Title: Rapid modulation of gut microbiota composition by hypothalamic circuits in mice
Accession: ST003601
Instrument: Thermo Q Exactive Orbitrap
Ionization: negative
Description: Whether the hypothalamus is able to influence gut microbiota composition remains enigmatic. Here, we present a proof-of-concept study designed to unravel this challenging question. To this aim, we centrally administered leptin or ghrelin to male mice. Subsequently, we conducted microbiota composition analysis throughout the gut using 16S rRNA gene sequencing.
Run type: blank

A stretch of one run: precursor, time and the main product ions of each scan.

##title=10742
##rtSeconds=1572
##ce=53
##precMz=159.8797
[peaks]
61.9885 0.54 | 76.0990 0.11 | 111.9372 0.11 | 141.8692 1.00 | 159.8798 0.86
$$$$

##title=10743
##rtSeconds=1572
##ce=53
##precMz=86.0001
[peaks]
52.6529 0.29 | 70.6565 0.30 | 75.3086 0.27 | 76.0469 0.24 | 82.1541 0.32
84.0726 0.31 | 86.0001 1.00
$$$$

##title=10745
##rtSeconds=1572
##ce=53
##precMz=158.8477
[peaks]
50.5883 0.30 | 54.2035 0.37 | 95.8100 0.33 | 140.4953 0.35 | 141.5520 0.42
158.8480 1.00
$$$$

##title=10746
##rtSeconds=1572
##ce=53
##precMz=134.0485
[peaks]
65.0223 0.25 | 67.0627 0.21 | 91.9922 0.59 | 92.0261 0.32 | 107.0378 0.51
134.0487 1.00
$$$$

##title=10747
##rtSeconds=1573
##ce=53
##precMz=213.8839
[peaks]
61.9883 1.00 | 91.9919 0.22 | 103.9214 0.28 | 121.8990 0.11
$$$$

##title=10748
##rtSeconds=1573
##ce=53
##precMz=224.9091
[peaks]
57.9774 0.22 | 61.9884 1.00 | 87.9261 0.42 | 91.9910 0.52 | 103.9208 0.23
104.9295 0.77 | 134.0157 0.24 | 146.9761 0.25 | 219.0816 0.26
$$$$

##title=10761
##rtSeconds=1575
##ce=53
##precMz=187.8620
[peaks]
61.9883 1.00 | 141.8694 0.66 | 159.8801 0.45 | 187.8621 0.06
$$$$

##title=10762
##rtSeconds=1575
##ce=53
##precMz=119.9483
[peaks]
61.9883 1.00 | 87.3910 0.02 | 91.9918 0.03 | 100.5812 0.02
$$$$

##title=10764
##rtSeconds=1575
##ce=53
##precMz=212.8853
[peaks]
54.7574 0.06 | 61.9883 0.69 | 84.6358 0.06 | 89.3874 0.06 | 102.3174 0.07
117.8074 0.06 | 120.9002 1.00 | 124.4535 0.06 | 165.3764 0.06 | 184.9034 0.17
$$$$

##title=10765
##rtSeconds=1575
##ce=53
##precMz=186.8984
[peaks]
61.9884 1.00 | 64.8985 0.04 | 91.1265 0.04 | 91.9917 0.05 | 122.8956 0.44
177.0440 0.04 | 186.8992 0.10
$$$$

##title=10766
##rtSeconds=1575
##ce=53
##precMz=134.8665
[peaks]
65.0149 0.47 | 66.0101 0.13 | 89.0255 0.22 | 91.9901 0.22 | 92.0263 1.00
104.0468 0.12 | 134.8670 0.96
$$$$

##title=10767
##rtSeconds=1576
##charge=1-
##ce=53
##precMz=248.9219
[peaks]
54.9488 0.20 | 61.9885 0.29 | 91.9894 0.59 | 92.9212 0.40 | 99.9269 1.00
115.9226 0.34 | 149.9096 0.28 | 154.1510 0.29 | 224.0400 0.28
$$$$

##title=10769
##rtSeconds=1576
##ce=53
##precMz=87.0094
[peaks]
58.7243 0.90 | 60.8667 0.79 | 61.4288 0.90 | 64.9008 1.00
$$$$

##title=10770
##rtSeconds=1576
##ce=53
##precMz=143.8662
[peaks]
52.4522 0.86 | 60.6076 0.75 | 87.0759 0.94 | 102.7919 0.89 | 104.3734 1.00
121.5829 0.90 | 130.3908 0.96
$$$$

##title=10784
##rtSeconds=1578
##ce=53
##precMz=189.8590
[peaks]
61.9883 1.00 | 143.8665 0.62 | 161.8772 0.47 | 189.8591 0.07
$$$$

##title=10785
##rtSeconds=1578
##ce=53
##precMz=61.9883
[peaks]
61.9883 1.00
$$$$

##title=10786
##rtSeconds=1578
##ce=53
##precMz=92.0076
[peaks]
51.0370 1.00
$$$$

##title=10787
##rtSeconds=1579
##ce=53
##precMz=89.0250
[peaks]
56.9186 0.03 | 89.0251 1.00
$$$$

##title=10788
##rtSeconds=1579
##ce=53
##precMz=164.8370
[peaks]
57.2970 0.08 | 60.5086 0.09 | 62.9717 0.08 | 63.5090 0.09 | 64.7759 0.09
91.9902 0.22 | 124.5826 0.10 | 128.6158 0.09 | 159.4766 0.11 | 164.8373 1.00
$$$$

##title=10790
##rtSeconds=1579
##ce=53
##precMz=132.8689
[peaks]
56.9615 0.08 | 68.9959 0.67 | 84.8702 0.11 | 91.0372 0.10 | 132.8693 1.00
$$$$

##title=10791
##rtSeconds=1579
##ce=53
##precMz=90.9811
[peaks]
58.8219 0.95 | 64.0141 0.76 | 67.5416 1.00 | 74.9145 0.95 | 83.4026 0.97
$$$$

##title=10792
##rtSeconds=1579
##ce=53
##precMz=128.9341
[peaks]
52.2588 0.15 | 54.1929 0.18 | 57.3192 0.17 | 73.1437 0.18 | 78.6048 0.17
80.4558 0.24 | 80.6819 0.23 | 84.9437 1.00 | 109.1631 0.18
$$$$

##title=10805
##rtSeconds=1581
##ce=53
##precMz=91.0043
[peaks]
50.2396 0.91 | 54.8541 1.00 | 73.6650 0.97
$$$$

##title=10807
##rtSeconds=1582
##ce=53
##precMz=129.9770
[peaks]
61.9883 1.00 | 83.1221 0.02 | 91.9917 0.03
$$$$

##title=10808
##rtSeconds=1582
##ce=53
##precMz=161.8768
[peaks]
63.9593 0.15 | 91.9930 0.26 | 129.1627 0.19 | 143.8665 1.00 | 161.8769 0.96
$$$$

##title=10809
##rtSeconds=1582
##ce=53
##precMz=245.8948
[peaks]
61.9883 1.00
$$$$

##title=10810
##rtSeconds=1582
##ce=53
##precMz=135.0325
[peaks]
65.0146 0.45 | 92.0262 1.00 | 135.0330 0.62
$$$$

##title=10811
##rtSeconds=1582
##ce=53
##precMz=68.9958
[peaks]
51.1031 1.00 | 51.2662 0.82 | 52.2905 0.99
$$$$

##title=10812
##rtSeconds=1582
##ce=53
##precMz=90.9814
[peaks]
51.4162 0.73 | 53.6783 0.72 | 55.2542 0.81 | 67.5902 1.00 | 76.9712 0.85
77.5911 0.81 | 87.5922 0.88
$$$$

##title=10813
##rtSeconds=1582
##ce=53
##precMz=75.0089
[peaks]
57.4445 0.11 | 59.4618 0.12 | 64.0857 0.11 | 67.0579 0.12 | 69.9615 0.13
75.0090 1.00
$$$$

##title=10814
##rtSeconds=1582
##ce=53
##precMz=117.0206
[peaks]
73.0297 1.00 | 75.8974 0.24 | 93.0656 0.30 | 99.9269 0.56
$$$$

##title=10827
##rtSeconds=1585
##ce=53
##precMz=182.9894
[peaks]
68.9958 1.00 | 112.9871 0.27
$$$$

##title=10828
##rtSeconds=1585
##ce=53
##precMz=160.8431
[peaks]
58.9620 0.03 | 70.0448 0.02 | 80.0808 0.03 | 91.9931 0.04 | 118.8800 0.03
160.8435 1.00
$$$$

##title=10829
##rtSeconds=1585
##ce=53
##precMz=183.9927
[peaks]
57.9756 0.08 | 68.9958 1.00 | 69.9993 0.49 | 73.1009 0.06 | 91.9894 0.09
91.9939 0.06 | 112.9877 0.09 | 113.9903 0.24 | 163.0339 0.06 | 163.0477 0.05
$$$$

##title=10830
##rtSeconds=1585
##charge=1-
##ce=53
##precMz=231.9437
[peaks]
52.0728 0.02 | 57.0120 0.02 | 61.9884 1.00 | 91.9917 0.04 | 99.9270 0.07
104.9853 0.03 | 108.9245 0.02 | 115.9223 0.03 | 146.9670 0.04 | 223.7549 0.03
$$$$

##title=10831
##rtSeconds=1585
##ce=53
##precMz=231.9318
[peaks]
51.5128 0.03 | 53.6299 0.03 | 61.9884 1.00 | 99.9267 0.10 | 108.1633 0.03
117.5215 0.03 | 146.9671 0.03
$$$$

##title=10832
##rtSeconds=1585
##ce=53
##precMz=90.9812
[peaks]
57.8251 0.96 | 70.5536 1.00 | 75.4049 0.94 | 82.2894 0.93
$$$$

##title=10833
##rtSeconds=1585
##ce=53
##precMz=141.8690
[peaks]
51.9954 0.47 | 64.8902 0.46 | 91.9895 1.00 | 118.9425 0.61 | 141.8679 0.65
$$$$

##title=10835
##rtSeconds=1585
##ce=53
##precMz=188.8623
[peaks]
61.9884 1.00 | 124.8928 0.11 | 142.8698 0.18 | 160.8808 0.14
$$$$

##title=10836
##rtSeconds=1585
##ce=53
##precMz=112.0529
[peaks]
75.0094 0.34 | 77.0203 0.34 | 80.8886 0.27 | 91.9912 0.41 | 112.0537 1.00
$$$$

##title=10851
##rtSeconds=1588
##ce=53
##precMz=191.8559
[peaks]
57.0107 0.04 | 61.9883 1.00 | 79.9226 0.04 | 81.8668 0.03 | 145.8638 0.56
163.8741 0.32 | 167.9216 0.04
$$$$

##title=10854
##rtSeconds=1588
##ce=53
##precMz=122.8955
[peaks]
56.6994 0.55 | 57.9234 0.50 | 58.4844 0.63 | 63.6407 0.60 | 64.8123 0.62
66.7009 0.59 | 84.8857 0.67 | 95.7032 0.69 | 122.8956 1.00
$$$$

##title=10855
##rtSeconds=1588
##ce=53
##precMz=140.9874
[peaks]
59.0505 0.78 | 70.2556 0.83 | 91.9889 1.00 | 119.2095 0.95
$$$$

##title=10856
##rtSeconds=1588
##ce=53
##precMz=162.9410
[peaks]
61.9884 1.00 | 91.9923 0.15 | 156.8201 0.08
$$$$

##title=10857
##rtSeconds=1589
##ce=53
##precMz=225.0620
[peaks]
61.9886 0.77 | 87.9264 0.48 | 104.9297 1.00 | 128.1648 0.23
$$$$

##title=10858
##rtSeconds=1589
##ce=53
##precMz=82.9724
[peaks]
83.0258 1.00
$$$$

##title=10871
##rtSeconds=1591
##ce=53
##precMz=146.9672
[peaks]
61.9884 1.00
$$$$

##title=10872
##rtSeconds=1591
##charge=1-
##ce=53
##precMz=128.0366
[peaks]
64.5824 0.10 | 64.7991 0.10 | 80.6049 0.09 | 91.9918 0.14 | 109.8995 0.10
128.0369 1.00
$$$$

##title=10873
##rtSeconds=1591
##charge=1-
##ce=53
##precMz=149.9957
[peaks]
53.9788 0.36 | 83.0733 0.39 | 91.9924 1.00 | 93.0227 0.49 | 149.9961 0.87
$$$$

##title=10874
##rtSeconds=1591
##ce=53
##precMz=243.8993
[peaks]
61.9884 1.00 | 89.9267 0.04 | 103.9213 0.04 | 197.9080 0.02 | 243.9001 0.03
$$$$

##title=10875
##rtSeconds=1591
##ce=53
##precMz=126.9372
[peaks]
68.0059 0.15 | 82.9466 1.00 | 91.9915 0.36 | 102.9190 0.14 | 106.0462 0.13
$$$$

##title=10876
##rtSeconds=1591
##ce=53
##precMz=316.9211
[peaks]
61.9621 0.05 | 61.9884 1.00 | 77.0977 0.05 | 91.9904 0.06 | 146.9676 0.06
$$$$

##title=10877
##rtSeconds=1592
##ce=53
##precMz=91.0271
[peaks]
62.1470 0.83 | 63.2451 0.93 | 68.1408 0.82 | 73.6600 1.00 | 74.3947 0.89
79.2969 0.88 | 85.7318 0.88
$$$$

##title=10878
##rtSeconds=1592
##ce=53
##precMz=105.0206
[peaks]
58.1148 0.12 | 59.0138 1.00 | 59.7188 0.10 | 80.3322 0.13 | 85.1997 0.13
94.1742 0.14 | 96.8433 0.12
$$$$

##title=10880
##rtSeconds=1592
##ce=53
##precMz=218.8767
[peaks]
61.9883 1.00 | 68.9959 0.14 | 84.0159 0.10 | 91.9931 0.17 | 128.0779 0.09
133.9101 0.09 | 136.1717 0.12 | 144.8247 0.10 | 154.9485 0.32 | 195.0712 0.10
$$$$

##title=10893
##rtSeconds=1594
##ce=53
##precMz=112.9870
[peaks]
68.9958 1.00 | 112.9870 0.03
$$$$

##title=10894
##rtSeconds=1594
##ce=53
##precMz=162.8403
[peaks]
61.9883 0.40 | 62.8022 0.03 | 73.3699 0.03 | 77.4444 0.03 | 83.2166 0.03
88.6709 0.03 | 162.8404 1.00
$$$$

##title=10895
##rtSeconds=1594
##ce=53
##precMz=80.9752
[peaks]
54.5500 1.00 | 57.8827 1.00 | 67.7128 0.85 | 68.4506 0.86
$$$$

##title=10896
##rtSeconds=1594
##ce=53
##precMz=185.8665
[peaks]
57.9755 0.10 | 61.9882 1.00 | 62.9335 0.06 | 79.8895 0.07 | 112.9827 0.08
125.8431 0.07 | 139.8742 0.65 | 139.9031 0.07 | 157.8847 0.47 | 173.1230 0.07
$$$$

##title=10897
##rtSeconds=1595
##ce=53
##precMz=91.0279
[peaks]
54.0006 0.78 | 66.0151 0.86 | 69.9571 0.81 | 71.0060 1.00 | 72.0490 0.81
72.9052 0.81 | 76.0614 0.94 | 76.0699 0.85 | 80.0417 0.79 | 80.0678 0.80
$$$$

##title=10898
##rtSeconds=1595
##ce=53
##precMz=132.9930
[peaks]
51.8640 0.13 | 56.6325 0.11 | 59.2936 0.12 | 68.9959 1.00 | 72.6813 0.13
99.1634 0.12 | 108.1572 0.14 | 119.2567 0.12
$$$$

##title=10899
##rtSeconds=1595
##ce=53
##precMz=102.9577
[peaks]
50.7902 0.44 | 52.8505 0.44 | 53.3351 0.49 | 61.9886 0.71 | 73.5861 0.55
91.9921 1.00
$$$$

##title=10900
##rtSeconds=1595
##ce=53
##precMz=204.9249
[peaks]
61.9884 1.00 | 91.9894 0.12 | 91.9942 0.08 | 101.8705 0.07
$$$$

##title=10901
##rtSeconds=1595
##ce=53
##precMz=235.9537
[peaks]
57.5131 0.06 | 61.9883 1.00 | 79.7138 0.06 | 80.2408 0.07 | 85.8701 0.06
95.0705 0.07 | 99.1812 0.06
$$$$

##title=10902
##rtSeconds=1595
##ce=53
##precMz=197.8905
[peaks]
61.9883 1.00 | 83.5806 0.06 | 87.6181 0.05 | 91.9894 0.08 | 91.9942 0.06
$$$$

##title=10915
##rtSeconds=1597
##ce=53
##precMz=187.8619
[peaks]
61.9883 1.00 | 141.8695 0.61 | 159.8801 0.42 | 187.8620 0.06
$$$$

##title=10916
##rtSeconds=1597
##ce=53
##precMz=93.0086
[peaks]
54.3907 0.46 | 65.0147 0.55 | 70.8099 0.54 | 93.0104 1.00
$$$$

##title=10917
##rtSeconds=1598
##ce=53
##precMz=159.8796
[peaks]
61.9883 0.73 | 91.9919 0.17 | 100.8570 0.12 | 141.8693 1.00 | 159.8800 0.84
$$$$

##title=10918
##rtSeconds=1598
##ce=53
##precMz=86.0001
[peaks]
68.0190 0.16 | 75.0796 0.20 | 75.9576 0.18 | 86.0000 1.00
$$$$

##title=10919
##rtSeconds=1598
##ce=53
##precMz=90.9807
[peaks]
51.2434 0.68 | 52.3699 0.84 | 56.6354 0.65 | 57.4490 0.65 | 75.7516 1.00
$$$$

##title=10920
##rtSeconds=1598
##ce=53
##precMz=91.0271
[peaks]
50.4581 0.92 | 54.6291 1.00
$$$$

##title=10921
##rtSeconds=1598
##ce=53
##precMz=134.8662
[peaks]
65.0147 0.29 | 89.0250 0.15 | 91.9929 0.11 | 92.0262 0.74 | 92.8700 0.11
93.0866 0.10 | 134.8671 1.00
$$$$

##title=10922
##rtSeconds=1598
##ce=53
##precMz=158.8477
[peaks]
59.4786 0.24 | 59.9494 0.33 | 71.7429 0.30 | 97.9777 0.30 | 155.3415 0.33
158.8480 1.00
$$$$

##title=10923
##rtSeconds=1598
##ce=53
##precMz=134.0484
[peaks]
53.7392 0.23 | 55.2919 0.22 | 56.6641 0.24 | 72.4905 0.28 | 75.5686 0.24
92.0264 0.33 | 124.3919 0.29 | 134.0484 1.00
$$$$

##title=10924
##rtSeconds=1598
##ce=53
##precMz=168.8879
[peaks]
57.5231 0.22 | 61.9885 1.00 | 73.8822 0.23 | 108.6116 0.24 | 122.8954 0.90
154.4834 0.30
$$$$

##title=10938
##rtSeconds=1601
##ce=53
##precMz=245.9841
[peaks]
61.9884 1.00
$$$$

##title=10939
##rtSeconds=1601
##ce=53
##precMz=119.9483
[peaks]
61.9883 1.00 | 91.9927 0.02
$$$$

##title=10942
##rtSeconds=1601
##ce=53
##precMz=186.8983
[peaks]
56.9072 0.03 | 61.9883 1.00 | 73.0756 0.03 | 91.9918 0.07 | 121.9513 0.04
122.8959 0.37 | 186.8992 0.08
$$$$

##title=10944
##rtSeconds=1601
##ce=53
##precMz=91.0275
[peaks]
55.5224 0.86 | 60.3582 0.92 | 88.6241 1.00
$$$$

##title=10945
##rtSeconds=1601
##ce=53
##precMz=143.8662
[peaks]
91.9919 1.00 | 123.5418 0.56
$$$$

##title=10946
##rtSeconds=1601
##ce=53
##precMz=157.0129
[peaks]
56.9455 0.47 | 78.9444 0.55 | 89.0251 1.00 | 91.9888 0.58
$$$$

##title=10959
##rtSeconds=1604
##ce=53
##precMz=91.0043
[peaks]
52.3119 1.00 | 57.6750 0.93 | 59.5585 0.96 | 70.0156 0.95 | 74.8976 0.86
78.8774 1.00
$$$$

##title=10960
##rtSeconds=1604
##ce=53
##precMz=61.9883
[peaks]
61.9884 1.00
$$$$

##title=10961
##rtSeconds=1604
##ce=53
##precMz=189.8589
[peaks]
61.9883 1.00 | 143.8665 0.68 | 161.8772 0.44 | 189.8593 0.07
$$$$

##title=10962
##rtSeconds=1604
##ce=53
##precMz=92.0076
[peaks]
57.4918 0.79 | 58.4912 0.76 | 84.0801 0.75 | 86.7001 1.00
$$$$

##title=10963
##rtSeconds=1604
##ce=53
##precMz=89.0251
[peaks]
57.0729 0.03 | 60.6058 0.03 | 89.0252 1.00
$$$$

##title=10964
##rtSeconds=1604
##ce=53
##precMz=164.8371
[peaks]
61.9883 0.14 | 72.0686 0.07 | 91.9909 0.16 | 135.1383 0.08 | 164.8377 1.00
$$$$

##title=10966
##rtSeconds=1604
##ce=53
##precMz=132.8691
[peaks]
68.9959 0.75 | 112.9874 0.15 | 123.9051 0.12 | 132.8693 1.00
$$$$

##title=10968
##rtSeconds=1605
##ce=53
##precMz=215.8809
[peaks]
51.0236 0.08 | 61.9882 1.00 | 91.9919 0.17 | 123.8957 0.61 | 182.9440 0.11
$$$$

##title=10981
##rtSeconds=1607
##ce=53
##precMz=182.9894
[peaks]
68.9959 1.00 | 112.9871 0.29
$$$$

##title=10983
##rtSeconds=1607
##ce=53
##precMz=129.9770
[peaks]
61.9883 1.00 | 91.9923 0.02 | 98.0790 0.02
$$$$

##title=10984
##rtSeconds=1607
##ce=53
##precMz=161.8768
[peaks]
91.9909 0.32 | 109.0336 0.18 | 143.8668 0.96 | 161.8770 1.00
$$$$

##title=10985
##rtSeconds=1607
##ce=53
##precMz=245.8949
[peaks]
61.9883 1.00
$$$$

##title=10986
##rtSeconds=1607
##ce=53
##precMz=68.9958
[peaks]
61.7705 1.00
$$$$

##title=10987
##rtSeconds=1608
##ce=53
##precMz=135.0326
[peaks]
56.0520 0.11 | 65.0145 0.40 | 66.0096 0.18 | 70.0059 0.12 | 89.0251 0.24
92.0261 1.00 | 135.0328 0.77
$$$$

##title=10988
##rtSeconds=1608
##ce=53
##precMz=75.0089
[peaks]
51.6803 0.12 | 53.4809 0.12 | 54.0975 0.12 | 55.3317 0.13 | 70.0838 0.13
75.0092 1.00
$$$$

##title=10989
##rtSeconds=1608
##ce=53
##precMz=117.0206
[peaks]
73.0297 1.00 | 73.9890 0.17 | 91.9907 0.21 | 99.9268 0.56 | 117.0210 0.37
$$$$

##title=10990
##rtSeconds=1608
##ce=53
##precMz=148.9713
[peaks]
61.9884 1.00 | 63.9926 0.88 | 67.9899 0.38 | 91.9913 0.43 | 106.1451 0.39
$$$$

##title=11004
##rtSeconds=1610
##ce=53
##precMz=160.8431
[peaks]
55.8545 0.02 | 59.8262 0.02 | 61.1936 0.02 | 78.7264 0.02 | 84.6999 0.02
85.3544 0.02 | 89.4448 0.03 | 91.9927 0.04 | 154.8550 0.02 | 160.8434 1.00
$$$$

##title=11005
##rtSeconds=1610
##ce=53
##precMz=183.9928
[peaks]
57.9757 0.06 | 58.0630 0.06 | 68.9959 1.00 | 69.9992 0.51 | 82.0047 0.06
87.0523 0.05 | 91.9922 0.10 | 112.9872 0.07 | 113.9906 0.19
$$$$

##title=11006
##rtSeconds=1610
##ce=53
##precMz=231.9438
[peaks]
61.9883 1.00 | 91.9921 0.04 | 99.9269 0.08 | 146.9681 0.02 | 202.8347 0.02
$$$$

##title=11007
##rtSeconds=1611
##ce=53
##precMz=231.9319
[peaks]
50.9183 0.02 | 61.0254 0.02 | 61.9883 1.00 | 70.0504 0.02 | 91.9918 0.03
99.9268 0.05 | 123.0918 0.02 | 131.1086 0.03 | 163.8659 0.03
$$$$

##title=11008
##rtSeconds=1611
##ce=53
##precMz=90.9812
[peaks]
53.2003 0.77 | 59.2072 0.81 | 62.1367 0.86 | 78.4002 0.94 | 81.6516 0.85
86.7094 0.92 | 87.6214 1.00
$$$$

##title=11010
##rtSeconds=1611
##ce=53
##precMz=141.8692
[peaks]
56.6256 0.66 | 61.5308 0.68 | 69.0572 0.67 | 72.3096 0.78 | 88.5445 0.75
88.7167 0.74 | 91.9903 1.00 | 100.8114 0.84 | 133.4645 0.84 | 137.0737 0.78
$$$$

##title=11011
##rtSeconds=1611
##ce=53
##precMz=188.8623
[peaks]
61.9884 1.00 | 66.8886 0.07 | 79.9539 0.06 | 91.9919 0.17 | 124.8931 0.20
142.8702 0.21 | 160.8810 0.12 | 167.1029 0.08
$$$$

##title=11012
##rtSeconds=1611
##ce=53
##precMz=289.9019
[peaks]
61.9884 1.00 | 91.9921 0.24 | 166.1642 0.09 | 274.9996 0.10
$$$$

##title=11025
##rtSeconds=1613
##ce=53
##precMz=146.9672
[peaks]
61.9883 1.00
$$$$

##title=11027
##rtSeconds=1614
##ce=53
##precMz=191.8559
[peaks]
61.9884 1.00 | 66.0049 0.05 | 145.8635 0.61 | 163.8737 0.30 | 191.8570 0.07
$$$$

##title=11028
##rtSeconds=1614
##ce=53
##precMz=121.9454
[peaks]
58.9286 0.04 | 61.9883 1.00 | 82.8698 0.04 | 91.9932 0.07 | 106.9219 0.05
$$$$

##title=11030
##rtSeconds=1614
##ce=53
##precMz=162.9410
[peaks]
61.9884 1.00 | 63.9873 0.06 | 91.9891 0.08 | 97.9950 0.08 | 119.1269 0.07
148.8554 0.07
$$$$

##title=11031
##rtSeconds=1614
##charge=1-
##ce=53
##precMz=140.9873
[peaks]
58.4378 0.38 | 65.1489 0.40 | 69.7040 0.40 | 91.9920 1.00 | 92.9365 0.50
126.0390 0.50
$$$$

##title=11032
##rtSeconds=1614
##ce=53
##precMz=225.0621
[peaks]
61.9884 1.00 | 87.9257 0.35 | 104.9293 0.69 | 126.8614 0.23 | 178.8337 0.26
$$$$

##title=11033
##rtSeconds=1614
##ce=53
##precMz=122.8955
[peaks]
50.8941 0.62 | 53.7974 0.71 | 61.0659 0.62 | 63.2047 0.61 | 64.4182 0.67
65.9001 0.62 | 80.7038 0.64 | 86.7073 0.89 | 108.4621 0.74 | 122.8960 1.00
$$$$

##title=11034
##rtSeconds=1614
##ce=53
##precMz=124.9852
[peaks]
55.5821 0.07 | 61.0809 0.07 | 61.9883 1.00 | 65.4017 0.08 | 70.6084 0.08
70.6290 0.07 | 71.2246 0.07 | 107.7650 0.08
$$$$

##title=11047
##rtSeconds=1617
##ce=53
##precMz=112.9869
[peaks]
68.9958 1.00 | 112.9871 0.04
$$$$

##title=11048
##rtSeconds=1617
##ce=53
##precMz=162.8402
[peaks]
58.7536 0.03 | 58.8575 0.03 | 61.9884 0.51 | 118.6219 0.03 | 150.3827 0.03
162.8406 1.00
$$$$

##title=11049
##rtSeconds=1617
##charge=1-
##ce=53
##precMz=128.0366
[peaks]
62.5280 0.08 | 62.7246 0.09 | 63.4945 0.09 | 70.0321 0.09 | 75.4184 0.10
128.0367 1.00
$$$$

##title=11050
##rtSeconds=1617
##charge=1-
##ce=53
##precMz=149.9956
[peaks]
85.8890 0.39 | 91.9930 0.81 | 106.0059 0.60 | 149.9960 1.00
$$$$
